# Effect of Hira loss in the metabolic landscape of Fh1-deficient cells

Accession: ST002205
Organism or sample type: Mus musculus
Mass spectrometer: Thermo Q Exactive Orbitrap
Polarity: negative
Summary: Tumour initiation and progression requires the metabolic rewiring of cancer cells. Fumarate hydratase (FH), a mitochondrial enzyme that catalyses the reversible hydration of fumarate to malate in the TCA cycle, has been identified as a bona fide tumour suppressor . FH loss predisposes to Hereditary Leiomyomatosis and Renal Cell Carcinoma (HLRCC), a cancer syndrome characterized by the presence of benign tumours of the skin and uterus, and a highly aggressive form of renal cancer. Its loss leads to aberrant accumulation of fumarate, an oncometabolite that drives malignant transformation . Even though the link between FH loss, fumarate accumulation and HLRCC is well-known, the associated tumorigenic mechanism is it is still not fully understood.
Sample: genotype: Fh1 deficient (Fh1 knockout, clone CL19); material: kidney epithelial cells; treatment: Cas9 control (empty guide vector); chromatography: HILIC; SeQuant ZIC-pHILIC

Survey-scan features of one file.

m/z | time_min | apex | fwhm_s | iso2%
100.040 | 16.71 | 1.4e5 | 282 | -
93.001 | 16.71 | 1.0e5 | 271 | -
134.986 | 16.71 | 9.7e4 | 7 | -
101.989 | 16.73 | 4.9e5 | 6 | -
266.930 | 16.73 | 1.4e5 | 7 | -
129.020 | 16.73 | 1.1e5 | 7 | -
82.973 | 16.75 | 3.1e5 | 18 | -
141.982 | 16.75 | 1.9e5 | 14 | -
200.958 | 16.75 | 1.9e5 | 7 | -
304.902 | 16.75 | 9.3e4 | 7 | -
370.873 | 16.77 | 4.5e5 | 14 | -
436.846 | 16.77 | 3.9e5 | 14 | -
330.881 | 16.77 | 3.8e5 | 9 | -
145.979 | 16.77 | 2.9e5 | 11 | -
458.827 | 16.77 | 2.1e5 | 7 | -
190.944 | 16.79 | 7.8e5 | 16 | -
613.300 | 16.79 | 7.7e5 | 10 | -
100.983 | 16.79 | 7.1e5 | 18 | -
264.909 | 16.79 | 5.1e5 | 18 | -
273.926 | 16.79 | 3.3e5 | 15 | -
420.865 | 16.79 | 2.9e5 | 7 | -
110.217 | 16.79 | 2.8e5 | 11 | -
128.981 | 16.79 | 1.3e5 | 10 | -
134.973 | 16.79 | 1.3e5 | 21 | -
310.936 | 16.81 | 9.3e5 | 14 | -
150.963 | 16.81 | 8.7e5 | 16 | -
168.973 | 16.81 | 6.7e5 | 20 | -
754.083 | 16.81 | 6.5e5 | 8 | -
81.991 | 16.81 | 6.3e5 | 14 | -
83.726 | 16.81 | 6.2e5 | 9 | -
237.933 | 16.81 | 5.2e5 | 16 | -
505.850 | 16.81 | 5.0e5 | 10 | -
495.843 | 16.81 | 4.1e5 | 9 | -
716.790 | 16.81 | 4.0e5 | 6 | -
396.862 | 16.81 | 3.8e5 | 8 | -
408.885 | 16.81 | 3.6e5 | 7 | -
610.824 | 16.81 | 3.0e5 | 8 | -
191.951 | 16.81 | 2.9e5 | 11 | -
230.948 | 16.81 | 2.9e5 | 8 | -
85.986 | 16.81 | 2.8e5 | 14 | -
286.891 | 16.81 | 2.8e5 | 15 | -
86.973 | 16.81 | 2.7e5 | 9 | -
79.865 | 16.81 | 2.4e5 | 6 | -
180.971 | 16.81 | 2.4e5 | 10 | -
480.854 | 16.81 | 2.4e5 | 5 | -
126.710 | 16.81 | 1.4e5 | 10 | -
78.230 | 16.81 | 1.3e5 | 11 | -
73.978 | 16.81 | 1.2e5 | 8 | -
295.406 | 16.83 | 8.7e5 | 10 | -
560.318 | 16.83 | 8.7e5 | 10 | -
376.908 | 16.83 | 8.5e5 | 13 | -
84.991 | 16.83 | 8.3e5 | 17 | -
877.710 | 16.83 | 8.1e5 | 7 | -
621.817 | 16.83 | 7.9e5 | 6 | -
100.219 | 16.83 | 7.4e5 | 13 | -
643.798 | 16.83 | 7.4e5 | 6 | -
449.862 | 16.83 | 7.2e5 | 9 | -
707.772 | 16.83 | 6.9e5 | 8 | -
686.278 | 16.83 | 6.8e5 | 7 | -
416.900 | 16.83 | 6.7e5 | 13 | -
182.989 | 16.83 | 6.5e5 | 16 | -
303.910 | 16.83 | 6.1e5 | 11 | -
719.265 | 16.83 | 6.0e5 | 9 | -
864.719 | 16.83 | 5.5e5 | 7 | -
772.246 | 16.83 | 5.4e5 | 7 | -
732.095 | 16.83 | 5.4e5 | 8 | -
489.855 | 16.83 | 5.3e5 | 10 | -
674.798 | 16.83 | 5.2e5 | 9 | -
271.938 | 16.83 | 4.9e5 | 11 | -
91.639 | 16.83 | 4.6e5 | 8 | -
363.887 | 16.83 | 4.4e5 | 9 | -
663.808 | 16.83 | 4.4e5 | 7 | -
376.866 | 16.83 | 4.2e5 | 7 | -
250.940 | 16.83 | 4.1e5 | 13 | -
454.353 | 16.83 | 3.9e5 | 3 | -
580.314 | 16.83 | 3.8e5 | 7 | -
866.718 | 16.83 | 3.7e5 | 3 | -
897.705 | 16.83 | 3.6e5 | 7 | -
571.822 | 16.83 | 3.5e5 | 8 | -
574.822 | 16.83 | 3.3e5 | 10 | -
825.230 | 16.83 | 3.2e5 | 7 | -
199.956 | 16.83 | 3.1e5 | 7 | -
323.884 | 16.83 | 3.0e5 | 6 | -
767.417 | 16.83 | 2.7e5 | 5 | -
555.827 | 16.83 | 2.5e5 | 14 | -
522.864 | 16.83 | 2.4e5 | 9 | -
185.976 | 16.83 | 1.4e5 | 14 | -
383.890 | 16.83 | 1.3e5 | 11 | -
205.966 | 16.83 | 1.2e5 | 13 | -
162.953 | 16.84 | 8.7e5 | 6 | -
844.723 | 16.84 | 8.7e5 | 9 | -
568.834 | 16.84 | 7.8e5 | 9 | -
696.780 | 16.84 | 7.7e5 | 9 | -
82.974 | 16.84 | 7.3e5 | 16 | -
431.869 | 16.84 | 7.3e5 | 8 | -
462.870 | 16.84 | 7.1e5 | 10 | -
683.442 | 16.84 | 6.8e5 | 5 | -
633.296 | 16.84 | 5.8e5 | 8 | -
537.834 | 16.84 | 5.4e5 | 7 | -
749.761 | 16.84 | 4.9e5 | 7 | -
